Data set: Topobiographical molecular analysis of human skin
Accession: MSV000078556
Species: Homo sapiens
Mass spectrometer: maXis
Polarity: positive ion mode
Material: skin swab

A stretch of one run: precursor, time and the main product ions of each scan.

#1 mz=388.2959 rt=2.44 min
386.222 4
386.129 3
373.233 7
372.231 20
371.228 100
341.107 3
327.200 7
285.193 5
283.176 11
276.143 4
273.058 3
265.161 6
221.137 10
207.136 3
201.125 4
195.120 4
178.113 9
177.113 30
149.097 4
134.087 4
133.086 29
110.070 3

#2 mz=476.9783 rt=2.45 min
475.272 19
471.258 19
470.917 18
467.208 15
453.247 20
431.513 22
418.879 32
414.241 26
412.882 18
398.230 15
299.203 16
298.175 20
283.140 15
281.195 16
245.078 41
228.135 20
209.083 18
186.127 15
171.113 100
143.118 54
134.043 42
102.055 19

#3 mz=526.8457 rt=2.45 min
525.341 37
525.254 41
524.954 40
495.103 44
477.578 42
476.926 38
440.217 37
363.170 42
352.168 55
338.112 58
337.105 100
334.149 58
326.129 42
283.157 82
281.145 45
267.156 47
267.125 67
215.140 48
187.109 36
181.050 51
129.105 60
110.076 42

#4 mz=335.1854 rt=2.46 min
333.160 48
313.103 40
311.052 42
279.067 46
278.082 44
267.112 48
258.149 48
253.079 42
247.002 40
205.108 44
198.001 50
193.136 94
187.083 40
181.052 38
176.057 44
169.058 87
166.083 42
150.060 73
149.062 100
122.029 40
99.048 42
91.058 46

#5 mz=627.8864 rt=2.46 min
579.289 40
518.301 19
503.791 25
480.220 37
461.244 20
456.278 22
447.745 23
428.287 24
411.709 30
366.195 18
365.196 18
365.138 42
352.165 31
347.687 19
337.198 21
298.147 18
284.151 24
283.151 100
253.094 43
237.130 26
229.117 21
187.102 20

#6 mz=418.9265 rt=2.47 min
417.133 15
413.879 27
413.213 100
412.877 76
403.146 17
384.199 17
383.868 52
365.197 17
352.161 23
335.145 13
334.151 16
253.095 48
221.076 83
203.065 37
193.083 13
191.066 15
187.107 16
129.100 13
129.065 15
120.087 17
110.072 38
106.051 61

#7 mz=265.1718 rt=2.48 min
251.092 38
247.134 74
229.122 46
227.072 33
213.108 34
211.112 42
193.085 86
191.067 29
187.114 100
175.076 60
172.089 38
161.104 30
155.110 31
147.076 61
145.101 49
129.070 30
128.062 69
121.064 28
119.084 27
117.069 40
111.045 50
95.047 34

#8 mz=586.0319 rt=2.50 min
584.337 53
491.239 38
480.212 44
424.739 41
392.175 41
352.161 55
337.099 38
323.142 38
314.177 53
298.139 61
283.153 44
253.116 44
253.091 64
221.073 52
203.070 47
199.071 47
196.100 38
186.121 53
129.100 100
116.069 38
110.071 41
106.050 37

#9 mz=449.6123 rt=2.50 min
443.905 45
415.211 42
414.708 40
390.235 78
374.695 42
374.200 44
372.188 60
358.170 33
344.159 32
316.691 48
303.203 55
301.151 44
294.148 39
270.162 33
222.134 73
204.134 78
201.130 43
199.071 40
186.125 44
159.076 56
130.086 91
129.104 100

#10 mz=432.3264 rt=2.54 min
417.261 3
416.259 18
415.253 100
372.233 3
371.226 4
309.188 4
283.176 4
239.151 2
221.137 11
195.120 2
178.112 2
177.113 15
159.044 2
134.089 3
133.085 36

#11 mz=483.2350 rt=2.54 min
411.133 26
406.680 22
378.715 24
328.132 29
316.128 25
315.123 98
297.114 35
286.092 22
285.111 32
277.118 43
266.096 21
265.088 26
253.050 21
250.082 22
249.131 21
240.015 23
222.070 38
216.132 21
191.102 25
165.070 21
137.061 100
115.000 22

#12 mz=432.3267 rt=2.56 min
430.199 6
429.206 12
426.727 4
418.264 6
417.251 9
416.259 23
415.255 100
397.243 7
371.226 4
327.205 5
297.105 3
283.171 4
283.141 4
265.165 8
221.137 21
177.112 26
149.057 6
134.087 4
133.087 31
131.069 7
114.106 3
103.057 4

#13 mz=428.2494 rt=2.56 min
426.058 28
415.254 40
410.192 59
402.317 31
385.118 26
371.059 30
318.218 28
290.071 35
281.149 33
261.109 26
242.124 25
226.091 25
221.138 25
184.072 100
183.039 30
166.062 36
139.010 30
136.070 25
124.997 51
122.071 26
104.106 92
96.110 29

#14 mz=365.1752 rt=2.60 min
363.202 41
363.154 28
295.114 15
271.091 17
264.076 16
243.095 23
235.123 43
234.123 100
233.074 16
231.053 19
210.061 14
183.066 28
165.091 14
164.079 16
163.077 18
155.080 18
151.039 14
150.066 14
149.059 14
139.003 14
137.064 14
98.977 14

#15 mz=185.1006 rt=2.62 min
183.064 13
170.058 82
169.048 17
168.106 9
165.096 9
155.071 15
154.060 27
153.054 100
151.116 13
141.090 8
140.043 8
139.041 8
129.048 10
127.038 13
126.061 13
125.059 32
123.042 27
112.019 8
111.041 13
99.084 8
98.969 8
95.049 17

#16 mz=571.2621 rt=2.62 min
569.195 13
399.154 7
366.127 7
343.099 43
337.102 10
325.094 15
319.118 18
309.131 8
295.115 9
283.153 10
261.115 9
233.086 10
207.063 11
193.089 7
189.092 7
182.057 11
181.050 100
167.070 21
153.054 13
151.036 9
140.045 8
107.090 7

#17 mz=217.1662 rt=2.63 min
214.143 27
212.981 26
208.131 26
201.117 33
198.152 33
191.049 31
183.104 27
183.081 33
158.070 26
155.107 46
154.039 26
143.107 40
138.046 29
138.030 32
137.104 27
131.975 30
125.097 63
120.085 29
119.087 26
110.069 29
107.085 43
97.102 100

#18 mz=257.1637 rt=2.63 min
251.068 39
243.040 46
241.156 72
211.090 44
205.091 66
195.098 67
194.128 43
191.110 39
178.169 38
167.111 36
167.071 43
163.081 44
160.044 41
157.117 38
146.988 38
127.113 39
121.080 36
117.088 38
113.059 46
111.084 100
107.090 51
105.028 46

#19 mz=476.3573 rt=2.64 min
461.287 8
460.284 18
459.280 100
441.261 4
416.257 3
415.258 8
371.223 4
353.222 6
327.198 4
309.189 5
283.175 6
275.079 2
265.167 10
235.112 3
221.136 12
210.086 3
209.117 2
208.912 2
207.011 2
178.115 2
177.112 37
133.085 18

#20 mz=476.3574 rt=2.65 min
461.283 6
460.285 20
459.279 100
442.272 3
441.274 2
415.254 7
371.229 5
353.212 4
327.199 3
309.194 4
298.092 3
267.157 4
266.165 2
265.163 7
235.095 3
221.142 9
177.112 22
175.097 3
134.089 4
133.086 36
131.070 3
106.043 2

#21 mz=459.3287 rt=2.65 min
443.209 10
415.264 11
371.150 9
290.098 8
283.258 8
281.147 11
281.080 9
276.168 9
267.156 18
265.163 21
226.103 8
222.145 9
221.137 11
208.068 8
204.095 11
187.072 9
182.054 9
177.110 26
155.129 11
134.090 13
133.086 100
131.068 9

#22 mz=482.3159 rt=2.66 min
401.152 39
400.151 39
393.144 34
392.736 34
392.130 37
391.115 39
388.195 39
305.094 100
299.110 34
271.045 34
267.155 54
251.128 36
211.114 42
199.043 36
185.081 33
181.046 33
178.094 36
141.116 33
123.044 46
104.105 39
101.005 33
95.047 36

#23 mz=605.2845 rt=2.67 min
603.700 22
603.215 21
602.709 26
602.206 41
443.232 15
434.703 16
365.136 100
338.109 21
337.109 21
321.122 19
297.141 16
275.119 16
267.152 31
267.050 15
265.141 28
265.107 18
249.114 70
221.109 14
205.048 16
181.056 14
127.007 14
105.041 16

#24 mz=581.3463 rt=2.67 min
579.204 26
418.155 36
417.154 100
390.231 19
387.143 21
337.104 83
325.163 14
286.142 29
268.160 18
267.156 60
267.123 26
265.141 34
250.116 16
249.110 72
245.075 14
233.080 16
229.114 21
204.131 19
199.068 14
187.070 17
167.070 30
159.076 27

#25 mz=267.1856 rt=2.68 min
265.143 8
250.114 16
249.111 100
231.104 3
219.101 6
204.075 4
189.092 6
189.056 4
187.075 7
185.055 3
173.057 5
160.054 3
159.080 5
144.056 5
143.090 3
143.046 4
141.069 6
129.069 8
128.062 7
117.072 3
116.061 3
115.054 15

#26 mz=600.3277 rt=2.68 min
595.001 5
366.131 5
365.127 6
268.129 11
267.123 44
252.132 6
251.126 8
250.116 24
249.111 100
232.107 5
231.098 12
219.097 8
204.077 10
203.072 7
187.077 7
182.054 5
179.057 5
171.081 6
159.079 6
145.062 6
144.057 5
131.086 6

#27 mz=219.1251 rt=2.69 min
215.026 15
208.106 14
202.097 18
201.091 50
192.110 16
191.105 16
190.092 18
189.091 100
176.089 13
175.076 21
174.068 26
169.065 20
159.080 24
158.073 14
157.064 14
145.061 23
131.088 29
130.076 20
128.060 34
116.061 19
115.054 51
105.036 18

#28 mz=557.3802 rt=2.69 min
529.290 6
526.859 6
443.159 6
365.135 7
344.095 6
343.100 40
299.205 7
282.159 6
247.130 6
247.096 5
214.122 7
213.078 9
201.130 6
200.068 6
199.061 12
186.123 7
182.053 15
181.049 100
171.068 8
151.038 11
132.101 11
129.098 7

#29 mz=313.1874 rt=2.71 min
304.151 7
296.155 8
295.078 8
276.903 7
269.218 8
206.100 8
202.101 7
193.141 8
166.086 8
151.041 14
149.059 100
139.003 7
138.968 8
132.058 8
125.097 8
123.112 8
120.080 22
117.028 7
107.052 8
105.034 39
104.900 7
101.019 7

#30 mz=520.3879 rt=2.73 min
506.318 3
505.313 10
504.308 34
503.306 100
459.280 7
416.283 3
371.229 3
365.125 3
353.217 3
345.126 3
337.101 5
327.202 3
309.191 8
283.177 3
265.164 6
237.108 6
221.137 13
219.102 20
189.092 4
178.115 5
177.113 17
133.085 13

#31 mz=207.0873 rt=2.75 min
192.040 12
189.092 5
179.073 8
176.040 15
175.039 100
173.079 5
157.040 6
149.057 7
149.025 9
148.047 10
147.044 42
135.042 8
133.026 5
129.163 5
129.031 6
123.116 5
123.081 8
121.028 7
119.049 38
115.056 7
104.026 7
89.041 5

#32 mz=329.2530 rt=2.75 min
327.212 13
312.195 21
311.177 12
295.187 12
294.182 18
272.102 14
267.219 14
251.177 16
250.193 10
219.103 10
175.121 21
158.094 38
149.129 12
149.060 100
142.117 11
135.015 12
130.096 10
115.092 10
113.070 10
105.034 24
104.951 11
95.084 10

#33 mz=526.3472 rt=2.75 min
524.262 51
523.220 78
511.197 49
411.736 46
394.148 47
324.104 53
312.096 59
305.107 66
301.135 56
287.116 42
283.155 90
282.144 61
281.135 100
268.157 59
267.160 83
265.146 63
265.106 51
219.106 58
217.042 42
189.087 61
120.078 41
107.084 42

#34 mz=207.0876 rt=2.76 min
192.042 21
191.105 3
189.087 3
179.070 15
176.043 15
175.039 100
165.055 3
157.041 10
151.111 2
149.099 6
148.048 6
147.044 42
123.082 4
120.052 5
119.049 31
118.042 3
111.043 3
107.047 3
105.032 3
103.054 2
91.051 4
89.038 3

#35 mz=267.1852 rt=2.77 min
265.142 72
265.103 57
258.107 23
253.104 25
249.111 100
234.144 22
211.030 21
205.088 21
193.080 35
177.085 21
142.096 23
141.090 43
123.121 23
123.009 29
121.026 36
119.085 37
119.045 21
111.042 25
109.064 24
103.055 22
98.979 29
91.055 22

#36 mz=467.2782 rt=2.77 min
451.169 85
433.157 97
421.192 90
392.118 60
361.248 65
353.120 60
347.149 65
325.153 75
305.130 60
267.158 90
262.096 60
247.127 63
243.118 58
179.115 60
175.038 60
151.036 100
149.066 58
130.066 58
127.077 75
127.039 60
120.080 60
105.026 58

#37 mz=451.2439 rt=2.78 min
422.192 13
421.184 37
406.099 5
348.154 25
347.149 100
345.140 11
342.141 7
329.140 22
303.123 9
301.102 6
267.154 7
265.141 9
255.119 7
229.107 9
205.085 9
193.087 9
185.075 6
181.086 9
181.046 6
167.072 14
155.066 13
137.059 6

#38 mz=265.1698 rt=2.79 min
263.127 15
250.110 14
249.146 9
249.114 100
245.037 8
231.103 13
215.110 9
213.048 9
212.080 9
191.107 13
189.092 25
173.058 12
167.074 13
163.117 8
151.044 9
148.996 9
145.062 13
128.059 11
127.074 8
117.075 10
115.054 16
107.029 8

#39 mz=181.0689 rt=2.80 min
171.066 28
166.026 12
165.147 12
153.054 100
151.073 12
151.053 12
150.109 12
138.104 16
138.032 17
135.042 11
125.059 30
125.025 12
123.007 45
120.143 14
118.948 11
113.064 12
110.037 25
109.029 15
108.020 20
101.059 12
93.032 11
84.997 12

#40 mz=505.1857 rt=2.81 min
502.177 33
502.124 52
432.102 42
423.129 28
423.090 38
419.094 29
413.148 27
411.094 40
336.883 31
318.211 31
317.158 28
289.049 29
266.066 30
261.107 45
237.011 39
235.143 33
182.054 34
181.049 100
143.116 28
138.030 40
123.040 29
93.069 27

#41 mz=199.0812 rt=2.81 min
197.048 6
187.091 7
181.049 8
180.173 6
173.120 6
167.034 7
162.105 9
161.094 7
156.073 8
156.050 6
155.070 16
141.049 11
140.046 100
139.848 6
135.001 6
125.063 6
125.022 10
123.044 14
113.093 6
107.053 7
107.008 7
97.027 7

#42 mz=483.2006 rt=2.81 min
344.103 3
343.102 12
325.093 7
283.081 5
249.078 4
241.071 3
231.064 14
207.066 5
199.060 12
182.053 14
181.050 100
171.064 3
155.069 2
153.055 6
140.045 6
110.036 2

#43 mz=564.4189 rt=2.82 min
564.426 12
549.359 7
548.337 30
547.331 100
434.148 7
371.235 7
366.138 7
365.140 14
337.106 18
327.203 10
323.141 7
310.197 9
309.187 15
307.146 8
283.175 9
265.165 22
221.141 12
211.134 7
177.112 19
133.086 21
129.103 9
110.070 8

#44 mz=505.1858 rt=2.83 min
505.191 47
465.228 44
429.098 40
427.142 44
425.258 45
357.106 40
344.111 39
275.168 45
265.141 63
265.106 60
263.091 37
251.121 45
243.105 40
210.156 37
209.153 61
192.153 37
191.146 100
181.044 50
139.073 42
137.063 44
135.044 37
128.112 37

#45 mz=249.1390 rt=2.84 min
233.081 17
232.098 18
231.105 22
219.101 17
218.092 29
204.082 21
202.061 15
189.089 52
187.075 100
170.078 23
161.096 19
161.055 20
159.081 67
157.061 29
155.060 15
145.064 21
143.046 18
141.069 20
129.068 18
128.061 40
121.098 17
115.053 37

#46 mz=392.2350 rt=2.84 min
301.114 3
263.101 3
262.151 5
261.154 14
260.151 100
249.115 3
247.161 3
245.087 4
219.102 4
207.077 3
200.096 4
198.076 5
196.061 3
189.065 10
188.053 14
186.075 6
172.062 16
160.062 15
159.089 3
148.058 4
121.036 3
105.041 4

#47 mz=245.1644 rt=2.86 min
227.131 30
218.048 16
209.120 30
201.093 16
193.114 18
191.109 38
189.112 32
183.101 36
173.013 16
171.102 68
161.099 19
160.074 17
153.092 27
139.109 15
135.117 16
129.070 15
127.076 32
125.098 100
109.097 15
105.069 15
101.061 15
97.102 15

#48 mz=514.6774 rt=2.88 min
508.619 10
414.242 10
372.185 17
365.154 9
356.235 11
343.097 9
299.205 13
297.153 8
287.150 8
273.114 7
271.097 23
268.163 22
267.157 100
247.130 9
212.139 8
187.099 8
181.050 17
171.112 22
143.118 16
137.059 9
132.101 10
129.103 11

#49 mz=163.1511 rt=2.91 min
156.042 5
152.047 5
145.017 4
139.050 4
135.116 3
135.080 3
133.099 4
133.019 5
128.060 5
127.052 5
123.080 3
119.035 4
108.075 6
107.071 100
106.035 6
105.033 34
103.057 3
102.099 8
101.096 61
101.041 5
98.979 4
89.056 10

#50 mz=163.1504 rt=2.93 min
161.107 6
160.073 15
151.070 20
145.124 7
145.015 16
142.068 9
140.034 10
133.053 6
131.061 7
119.054 7
118.045 7
115.959 7
110.036 7
109.075 11
108.077 7
107.071 93
106.037 7
105.034 100
101.096 65
100.986 6
89.062 9
83.087 9

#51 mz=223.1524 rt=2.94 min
214.120 100
213.112 19
211.099 20
207.141 19
206.003 20
205.117 38
204.082 21
195.180 21
194.068 21
185.117 23
180.066 22
177.064 23
164.134 22
163.133 95
160.076 25
152.074 20
142.020 22
120.041 20
107.086 30
103.053 20
99.042 43
90.020 19

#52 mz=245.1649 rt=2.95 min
232.089 5
228.130 23
227.128 49
219.087 8
201.079 6
190.114 9
189.112 76
182.105 5
172.104 21
171.101 77
163.061 5
153.091 20
143.104 14
142.976 5
135.079 9
127.105 6
126.101 16
125.096 100
107.084 26
101.059 8
98.106 5
97.101 13

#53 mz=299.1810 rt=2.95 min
263.080 3
257.246 4
247.130 3
232.062 2
209.048 3
191.041 3
166.076 2
165.076 21
148.071 3
147.064 32
136.083 8
135.081 100
129.054 35
119.087 6
112.046 3
111.044 18
109.064 3
108.087 5
107.086 16
105.069 11
103.040 5
91.054 15

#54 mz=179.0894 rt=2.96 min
164.135 9
164.043 9
163.133 51
163.076 7
162.063 10
161.060 75
153.053 12
148.050 15
147.044 100
137.057 7
136.048 15
135.086 13
133.064 11
123.042 9
120.024 7
119.049 19
118.041 11
107.070 57
105.070 10
101.096 8
91.054 11
89.038 7

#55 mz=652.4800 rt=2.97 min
650.861 11
637.405 20
637.373 11
636.384 39
635.386 92
451.062 11
441.259 11
393.186 14
371.215 10
365.135 12
359.087 11
339.109 10
338.114 27
337.104 100
309.168 13
201.008 10
193.083 10
178.116 10
177.115 11
145.097 10
133.084 27
131.068 10

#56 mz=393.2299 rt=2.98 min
391.262 63
385.735 79
373.110 66
315.165 63
313.226 71
296.119 71
283.134 63
264.133 100
247.083 66
246.168 61
227.097 66
211.093 66
196.072 71
185.113 79
184.068 66
182.088 63
181.054 74
181.003 61
156.077 61
151.070 66
141.064 71
133.106 61

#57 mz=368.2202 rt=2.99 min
366.137 24
365.140 8
349.235 3
279.183 3
273.110 3
251.093 3
237.146 9
236.139 100
218.129 15
209.151 3
201.045 3
193.141 3
191.142 6
185.116 6
175.073 7
162.067 6
149.060 10
148.049 16
136.051 6
133.103 5
121.041 5
120.059 3

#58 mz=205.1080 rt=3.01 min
191.067 8
190.061 69
174.063 26
173.059 95
163.030 8
156.063 17
155.061 22
148.050 10
147.044 8
146.068 10
145.065 100
131.050 12
130.039 13
129.039 8
128.063 8
126.044 11
118.073 11
117.070 22
116.060 11
115.054 78
103.049 9
102.046 52

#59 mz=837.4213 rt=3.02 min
419.168 8
403.164 6
402.162 24
401.159 95
383.150 12
369.134 15
331.114 13
330.109 41
316.088 7
315.085 34
266.109 16
265.107 100
247.095 10
235.095 27
218.088 9
217.085 33
205.085 55
190.063 24
173.061 31
168.074 6
167.070 29
145.065 7

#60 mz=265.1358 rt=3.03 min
263.126 8
249.148 8
235.096 12
217.085 39
209.115 21
206.089 15
205.086 100
203.069 32
191.068 8
190.062 59
174.063 20
173.060 70
167.105 6
156.057 10
147.045 10
145.065 17
128.062 11
117.071 10
116.060 9
115.054 30
104.062 7
102.046 10
